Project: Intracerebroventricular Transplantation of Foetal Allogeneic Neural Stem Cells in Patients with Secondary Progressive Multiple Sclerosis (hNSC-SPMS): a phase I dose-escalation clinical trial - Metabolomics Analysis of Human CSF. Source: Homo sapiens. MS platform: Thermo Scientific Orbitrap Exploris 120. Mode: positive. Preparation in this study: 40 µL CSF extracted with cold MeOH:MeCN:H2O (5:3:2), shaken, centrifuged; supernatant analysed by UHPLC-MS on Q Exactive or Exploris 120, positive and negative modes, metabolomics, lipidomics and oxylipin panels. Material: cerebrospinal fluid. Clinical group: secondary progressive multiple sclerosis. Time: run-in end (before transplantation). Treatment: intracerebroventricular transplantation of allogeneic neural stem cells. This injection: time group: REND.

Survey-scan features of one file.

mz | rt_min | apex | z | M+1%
300.9206 | 3.80 | 3.0e5 | - | -
123.0405 | 3.80 | 3.0e5 | - | -
129.5357 | 3.80 | 2.9e5 | - | -
493.2314 | 3.80 | 2.9e5 | - | -
125.5356 | 3.80 | 2.9e5 | - | -
284.8966 | 3.80 | 2.8e5 | - | -
432.2900 | 3.80 | 2.7e5 | - | -
187.9813 | 3.80 | 2.5e5 | - | -
886.5253 | 3.80 | 2.5e5 | - | -
483.2602 | 3.80 | 2.5e5 | - | -
100.9320 | 3.80 | 2.3e5 | - | -
222.0325 | 3.80 | 2.2e5 | - | -
224.9885 | 3.80 | 2.2e5 | - | -
206.0178 | 3.80 | 2.1e5 | - | -
312.9433 | 3.80 | 2.0e5 | - | -
313.9289 | 3.80 | 2.0e5 | - | -
226.0121 | 3.81 | 8.2e5 | - | -
119.0295 | 3.81 | 8.1e5 | - | -
196.0168 | 3.81 | 7.6e5 | - | -
119.5280 | 3.81 | 7.5e5 | - | -
137.9875 | 3.81 | 7.4e5 | - | -
406.7582 | 3.81 | 7.3e5 | - | -
107.0200 | 3.81 | 6.9e5 | - | -
158.9861 | 3.81 | 6.8e5 | - | -
200.9957 | 3.81 | 6.8e5 | - | -
428.2692 | 3.81 | 6.7e5 | 2 | 72
167.9864 | 3.81 | 6.5e5 | - | -
248.1476 | 3.81 | 6.1e5 | - | -
130.0350 | 3.81 | 5.9e5 | - | -
420.2901 | 3.81 | 5.9e5 | 2 | 62
133.5301 | 3.81 | 5.7e5 | - | -
480.2230 | 3.81 | 5.6e5 | - | -
117.5301 | 3.81 | 5.0e5 | - | -
143.9969 | 3.81 | 4.3e5 | - | -
122.9640 | 3.81 | 4.2e5 | - | -
288.8889 | 3.81 | 4.2e5 | - | -
157.9885 | 3.81 | 4.1e5 | - | -
96.9609 | 3.81 | 4.1e5 | - | -
143.9810 | 3.81 | 4.1e5 | - | -
432.2658 | 3.81 | 4.0e5 | - | -
